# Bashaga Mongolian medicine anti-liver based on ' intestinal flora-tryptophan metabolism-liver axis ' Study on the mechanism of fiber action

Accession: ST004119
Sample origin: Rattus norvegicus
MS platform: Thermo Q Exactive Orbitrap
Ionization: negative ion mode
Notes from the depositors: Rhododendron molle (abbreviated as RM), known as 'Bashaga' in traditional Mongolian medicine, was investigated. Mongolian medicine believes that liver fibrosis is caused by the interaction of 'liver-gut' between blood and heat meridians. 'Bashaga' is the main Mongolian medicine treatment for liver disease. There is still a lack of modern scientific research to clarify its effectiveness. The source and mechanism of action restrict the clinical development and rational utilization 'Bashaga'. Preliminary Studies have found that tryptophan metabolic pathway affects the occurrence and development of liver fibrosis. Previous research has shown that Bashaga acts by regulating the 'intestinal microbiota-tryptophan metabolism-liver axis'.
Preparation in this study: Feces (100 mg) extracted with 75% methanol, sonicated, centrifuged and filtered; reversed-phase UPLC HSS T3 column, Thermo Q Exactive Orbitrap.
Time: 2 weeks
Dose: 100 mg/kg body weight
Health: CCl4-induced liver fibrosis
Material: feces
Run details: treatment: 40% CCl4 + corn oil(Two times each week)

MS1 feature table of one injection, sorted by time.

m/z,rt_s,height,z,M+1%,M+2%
336.254,570,1.2e5,-,-,-
405.301,570,1.1e5,-,-,-
463.215,570,1.0e5,-,-,-
326.903,570,8.8e4,-,-,-
572.211,570,8.1e4,-,-,-
517.359,570,7.6e4,-,-,-
631.212,570,5.6e4,-,-,-
307.856,570,5.1e4,-,-,-
138.889,570,4.9e4,-,-,-
343.893,570,4.3e4,-,-,-
345.244,570,4.0e4,-,-,-
519.277,570,3.5e4,-,-,-
389.269,572,3.0e5,1,27,-
551.343,572,2.5e5,-,-,-
409.296,572,1.9e5,-,-,-
488.155,572,1.2e5,-,-,-
399.267,572,9.5e4,-,-,-
490.152,572,6.2e4,-,-,-
361.259,572,6.2e4,-,-,-
588.347,572,5.5e4,-,-,-
472.833,572,4.1e4,-,-,-
115.923,572,3.5e4,-,-,-
455.281,572,3.2e4,-,-,-
182.896,572,2.9e4,-,-,-
245.894,574,3.6e5,-,-,-
533.257,574,2.5e5,1,33,-
293.248,574,1.5e5,1,18,-
312.254,574,1.4e5,-,-,-
593.358,574,6.5e4,-,-,-
215.868,574,6.2e4,-,-,-
225.897,574,5.1e4,-,-,-
700.906,574,3.9e4,-,-,-
221.842,574,3.7e4,-,-,-
639.494,574,3.6e4,-,-,-
257.212,577,5.0e5,1,17,-
473.327,577,4.2e5,1,30,18
401.269,577,2.6e5,-,-,-
342.114,577,2.1e5,-,-,-
507.368,577,2.1e5,-,-,-
313.111,577,2.0e5,-,-,-
447.348,577,1.9e5,-,-,-
591.318,577,1.6e5,-,-,-
719.531,577,1.4e5,-,-,-
535.400,577,1.2e5,1,28,-
477.358,577,1.2e5,-,-,-
541.315,577,6.5e4,-,-,-
489.321,577,6.3e4,-,-,-
338.859,577,6.1e4,-,-,-
224.826,577,4.7e4,-,-,-
627.483,577,4.0e4,-,-,-
493.353,577,3.8e4,-,-,-
435.338,577,3.8e4,-,-,-
157.862,577,3.5e4,-,-,-
123.901,577,3.4e4,-,-,-
349.275,577,3.2e4,-,-,-
177.091,577,2.9e4,-,-,-
457.332,579,2.1e5,1,29,-
501.320,579,1.2e5,1,41,-
425.163,579,9.4e4,-,-,-
234.819,579,7.7e4,-,-,-
471.312,579,5.1e4,-,-,-
441.267,579,3.2e4,-,-,-
416.142,581,4.6e5,-,-,-
443.173,581,3.7e5,-,-,-
482.146,581,2.7e5,-,-,-
458.085,581,2.5e5,-,-,-
460.082,581,2.5e5,-,-,-
445.174,581,2.4e5,-,-,-
538.323,581,2.1e5,-,-,-
473.363,581,1.8e5,1,43,-
468.114,581,9.6e4,-,-,-
493.262,581,7.6e4,-,-,-
437.363,581,6.5e4,-,-,-
515.344,581,6.0e4,-,-,-
479.320,581,4.0e4,-,-,-
537.320,583,3.6e5,-,-,-
554.309,583,2.9e5,-,-,-
325.274,583,2.7e5,1,25,-
569.257,583,2.2e5,-,-,-
447.311,583,1.9e5,-,-,-
585.352,583,1.1e5,1,32,-
437.327,583,9.3e4,-,-,-
559.400,583,8.4e4,-,-,-
636.349,583,8.3e4,-,-,-
640.292,583,6.5e4,-,-,-
529.320,583,5.7e4,-,-,-
441.231,583,5.1e4,-,-,-
579.330,583,3.3e4,-,-,-
313.111,585,2.1e5,-,-,-
342.114,585,2.1e5,-,-,-
496.328,585,1.2e5,1,40,-
513.319,585,1.2e5,-,-,-
460.339,585,9.5e4,-,-,-
487.321,585,8.9e4,-,-,-
507.314,585,7.1e4,-,-,-
552.372,585,6.9e4,-,-,-
535.309,585,6.8e4,-,-,-
637.467,585,6.7e4,-,-,-
332.085,585,6.7e4,-,-,-
526.328,585,5.2e4,-,-,-
508.340,585,3.6e4,-,-,-
477.306,585,3.2e4,-,-,-
635.451,585,3.2e4,-,-,-
467.314,587,2.5e5,1,29,31
354.150,587,2.1e5,-,-,-
494.333,587,1.8e5,-,-,-
388.307,587,1.5e5,-,-,-
398.089,587,1.4e5,-,-,-
711.416,587,1.3e5,-,-,-
146.922,587,1.3e5,-,-,-
321.243,587,1.1e5,-,-,-
419.316,587,1.0e5,-,-,-
573.415,587,9.7e4,-,-,-
443.349,587,8.6e4,-,-,-
605.442,587,8.0e4,1,38,-
429.301,587,7.6e4,-,-,-
275.906,587,6.2e4,-,-,-
371.226,587,5.3e4,-,-,-
545.257,587,4.0e4,-,-,-
749.459,587,3.9e4,-,-,-
400.306,587,3.6e4,-,-,-
371.153,590,3.7e5,-,-,-
356.280,590,1.6e5,-,-,-
356.205,590,1.6e5,-,-,-
350.270,590,1.2e5,-,-,-
407.202,590,9.4e4,-,-,-
567.332,590,6.7e4,-,-,-
523.347,590,5.2e4,-,-,-
421.332,590,4.2e4,-,-,-
571.400,590,4.1e4,-,-,-
174.863,590,4.0e4,-,-,-
418.296,592,4.1e5,1,24,-
398.291,592,1.5e5,-,-,-
129.935,592,1.3e5,-,-,-
463.343,592,1.1e5,-,-,-
451.354,592,7.1e4,-,-,-
352.285,592,6.1e4,-,-,-
443.316,592,4.7e4,-,-,-
119.906,592,4.6e4,-,-,-
595.384,594,2.4e5,1,43,-
538.323,594,2.3e5,1,25,-
459.311,594,1.7e5,1,29,-
671.364,594,1.1e5,-,-,-
115.915,594,4.0e4,-,-,-
165.893,594,3.0e4,-,-,-
426.828,594,2.9e4,-,-,-
413.306,596,4.6e5,-,-,-
655.338,596,3.8e5,1,37,-
283.228,596,3.6e5,1,19,-
173.925,596,2.1e5,-,-,-
471.325,596,1.3e5,1,27,-
481.353,596,9.7e4,-,-,-
797.556,596,9.6e4,-,-,-
499.347,596,8.1e4,-,-,-
163.896,596,8.1e4,-,-,-
411.881,596,7.5e4,-,-,-
564.338,596,6.0e4,-,-,-
589.302,596,5.2e4,-,-,-
413.881,596,4.5e4,-,-,-
157.930,596,3.9e4,-,-,-
417.301,596,3.8e4,-,-,-
106.040,598,1.4e5,-,-,-
647.361,598,1.3e5,1,38,-
192.928,598,1.2e5,-,-,-
435.312,598,8.3e4,-,-,-
394.890,598,8.1e4,-,-,-
557.314,598,6.2e4,-,-,-
425.282,598,4.7e4,-,-,-
538.422,598,4.7e4,-,-,-
163.912,598,4.6e4,-,-,-
715.500,598,4.0e4,-,-,-
235.843,598,4.0e4,-,-,-
489.231,598,3.8e4,-,-,-
358.841,598,3.7e4,-,-,-
148.938,598,3.4e4,-,-,-
525.288,598,3.3e4,-,-,-
447.348,603,2.2e5,1,28,-
118.926,603,1.9e5,-,-,-
469.257,603,1.1e5,1,28,-
313.275,603,1.1e5,-,-,-
396.891,603,6.1e4,-,-,-
194.923,603,5.4e4,-,-,-
509.384,603,4.2e4,-,-,-
503.336,603,3.0e4,-,-,-
505.226,605,4.5e5,1,34,-
427.282,605,4.3e5,1,25,-
473.288,605,3.6e5,-,-,-
490.279,605,3.0e5,-,-,-
498.343,605,2.8e5,-,-,-
468.296,605,2.1e5,-,-,-
455.349,605,6.2e4,-,-,-
215.001,605,5.0e4,-,-,-
499.268,605,4.0e4,-,-,-
398.213,605,3.5e4,-,-,-
112.984,607,5.0e5,-,-,-
401.142,607,3.9e5,1,27,-
297.243,607,3.8e5,1,18,-
594.377,607,1.6e5,-,-,-
478.134,607,1.5e5,-,-,-
430.145,607,1.4e5,-,-,-
471.347,607,1.2e5,1,36,-
535.273,607,6.9e4,-,-,-
499.309,607,5.2e4,-,-,-
427.296,607,4.3e4,-,-,-
453.195,609,4.7e5,-,-,-
471.311,609,3.2e5,1,37,-
523.305,609,1.3e5,-,-,-
431.316,609,1.2e5,1,32,-
209.918,609,8.0e4,-,-,-
295.922,609,6.4e4,-,-,-
513.289,609,5.7e4,-,-,-
365.200,609,5.1e4,-,-,-
171.946,609,4.3e4,-,-,-
564.338,611,3.6e5,1,32,-
701.431,611,2.2e5,-,-,-
501.343,611,1.1e5,-,-,-
586.505,611,1.0e5,1,38,-
328.903,611,6.2e4,-,-,-
440.249,611,5.3e4,-,-,-
363.910,611,5.3e4,-,-,-
316.778,611,4.5e4,-,-,-
826.558,611,4.3e4,-,-,-
714.470,611,3.6e4,-,-,-
260.916,611,3.5e4,-,-,-
145.930,611,3.4e4,-,-,-
177.091,611,3.3e4,-,-,-
330.899,611,3.1e4,-,-,-
333.135,611,3.1e4,-,-,-
350.125,611,3.0e4,-,-,-
577.360,613,1.7e5,-,-,-
537.320,613,1.4e5,-,-,-
374.270,613,6.7e4,-,-,-
191.107,613,4.9e4,-,-,-
229.915,613,4.5e4,-,-,-
211.914,613,3.9e4,-,-,-
493.353,613,3.3e4,-,-,-
603.425,613,2.8e4,-,-,-
406.145,615,4.0e5,1,30,-
462.120,615,2.4e5,1,30,-
396.116,615,2.2e5,-,-,-
444.311,615,1.7e5,1,34,-
607.458,615,1.6e5,1,57,-
393.137,615,8.9e4,-,-,-
447.311,615,7.1e4,-,-,-
189.850,615,3.3e4,-,-,-
207.102,615,3.3e4,-,-,-
635.452,615,3.3e4,-,-,-
587.431,615,3.0e4,-,-,-
495.278,615,2.9e4,-,-,-
113.925,618,4.9e5,-,-,-
461.327,618,3.1e5,1,39,-
545.391,618,3.1e5,-,-,-
608.374,618,3.1e5,-,-,-
391.306,618,2.7e5,-,-,-
407.202,618,2.3e5,-,-,-
439.246,618,2.2e5,-,-,-
411.145,618,2.2e5,-,-,-
329.186,618,1.6e5,-,-,-
424.192,618,1.4e5,-,-,-
603.495,618,1.1e5,1,36,-
225.222,618,9.4e4,-,-,-
639.483,618,7.1e4,-,-,-
411.348,618,5.2e4,-,-,-
347.259,618,4.2e4,-,-,-
254.852,618,3.6e4,-,-,-
354.150,620,2.9e5,-,-,-
340.285,620,2.6e5,1,27,-
459.348,620,1.3e5,-,-,-
422.227,620,1.1e5,-,-,-
609.472,620,6.9e4,-,-,-
382.296,620,6.7e4,-,-,-
605.477,620,3.7e4,-,-,-
353.231,622,3.2e5,1,19,-
385.169,622,2.4e5,-,-,-
457.332,622,1.5e5,-,-,-
473.291,622,1.2e5,-,-,-
421.218,622,7.5e4,-,-,-
115.924,622,6.7e4,-,-,-
541.317,622,4.5e4,-,-,-
145.050,622,3.6e4,-,-,-
352.905,622,3.5e4,-,-,-
419.247,622,3.0e4,-,-,-
623.416,624,2.7e5,1,51,-
467.410,624,9.2e4,1,33,-
115.915,624,8.5e4,-,-,-
535.347,624,5.5e4,-,-,-
321.210,624,3.2e4,-,-,-
827.561,624,3.0e4,-,-,-
348.962,624,2.9e4,-,-,-
473.363,626,2.7e5,1,36,-
461.363,626,1.1e5,-,-,-
621.436,626,7.9e4,1,55,-
214.859,626,7.8e4,-,-,-
415.322,626,6.6e4,-,-,-
304.937,626,5.0e4,-,-,-
354.136,626,3.4e4,-,-,-
356.129,628,4.0e5,1,21,-
346.101,628,2.9e5,1,22,36
412.104,628,2.8e5,-,-,-
325.132,628,1.3e5,-,-,-
597.379,628,1.2e5,-,-,-
199.850,628,1.1e5,-,-,-
237.061,628,9.6e4,-,-,-
427.179,628,9.3e4,-,-,-
160.934,628,6.8e4,-,-,-
264.944,628,6.2e4,-,-,-
339.126,628,5.9e4,-,-,-
539.337,628,5.9e4,-,-,-
306.823,628,5.7e4,-,-,-
441.333,628,5.1e4,-,-,-
365.141,628,4.9e4,-,-,-
676.490,628,4.9e4,-,-,-
637.467,628,4.5e4,-,-,-
116.962,628,4.2e4,-,-,-
468.322,628,4.0e4,-,-,-
674.543,628,3.9e4,-,-,-
550.282,628,3.8e4,-,-,-
142.040,628,3.5e4,-,-,-
116.933,628,3.4e4,-,-,-
338.270,631,2.5e5,-,-,-
386.291,631,2.2e5,-,-,-
431.316,631,1.7e5,-,-,-
267.928,631,1.7e5,-,-,-
715.389,631,1.2e5,-,-,-
565.359,631,6.0e4,-,-,-
359.863,631,6.0e4,-,-,-
384.935,631,5.5e4,-,-,-
218.852,631,4.2e4,-,-,-
207.102,631,3.7e4,-,-,-
112.998,631,3.3e4,-,-,-
161.009,631,3.2e4,-,-,-
116.923,633,9.6e4,-,-,-
475.343,633,7.7e4,-,-,-
338.761,633,4.9e4,-,-,-
174.886,633,4.4e4,-,-,-
222.001,633,3.9e4,-,-,-
254.988,633,3.6e4,-,-,-
408.790,633,3.3e4,-,-,-
256.846,635,3.0e5,-,-,-
181.071,635,1.9e5,-,-,-
184.915,635,1.3e5,-,-,-
257.846,635,8.2e4,-,-,-
366.301,635,7.1e4,-,-,-
212.910,635,6.1e4,-,-,-
257.856,635,5.6e4,-,-,-
452.922,635,4.7e4,-,-,-
469.912,635,4.4e4,-,-,-
180.999,635,4.3e4,-,-,-
236.949,635,4.0e4,-,-,-
130.040,635,4.0e4,-,-,-
138.018,635,3.7e4,-,-,-
190.014,635,3.4e4,-,-,-
365.230,637,1.7e5,-,-,-
447.348,637,1.5e5,-,-,-
382.221,637,1.4e5,-,-,-
705.529,637,1.3e5,-,-,-
279.009,637,1.1e5,-,-,-
116.923,637,1.1e5,-,-,-
357.174,637,1.0e5,-,-,-
401.925,637,6.9e4,-,-,-
323.813,637,6.4e4,-,-,-
347.226,637,5.8e4,-,-,-
299.149,637,5.2e4,-,-,-
323.909,637,5.0e4,-,-,-
760.517,637,4.5e4,-,-,-
762.534,637,3.9e4,-,-,-
426.801,637,3.2e4,-,-,-
486.903,637,3.0e4,-,-,-
417.301,639,5.0e5,-,-,-
118.926,639,3.6e5,-,-,-
433.332,639,2.6e5,-,-,-
466.307,639,2.2e5,-,-,-
397.168,639,1.9e5,-,-,-
388.286,639,1.9e5,-,-,-
427.215,639,1.8e5,-,-,-
150.888,639,1.4e5,-,-,-
118.898,639,9.7e4,-,-,-
321.043,639,9.6e4,-,-,-
209.066,639,9.1e4,-,-,-
535.309,639,8.9e4,-,-,-
411.221,639,8.7e4,-,-,-
391.286,639,5.3e4,-,-,-
116.893,639,4.8e4,-,-,-
573.288,639,4.7e4,-,-,-
364.981,639,4.7e4,-,-,-
432.320,639,4.5e4,-,-,-
383.153,639,4.3e4,-,-,-
117.931,639,4.1e4,-,-,-
198.933,639,3.9e4,-,-,-
531.241,639,3.6e4,-,-,-
497.294,641,8.9e4,1,32,-
537.900,641,5.1e4,-,-,-
268.779,641,4.8e4,-,-,-
377.106,641,3.7e4,-,-,-
487.272,641,3.6e4,-,-,-
438.119,643,1.4e5,-,-,-
115.915,643,1.2e5,-,-,-
416.338,643,1.1e5,-,-,-
351.147,643,1.1e5,-,-,-
382.145,643,8.7e4,-,-,-
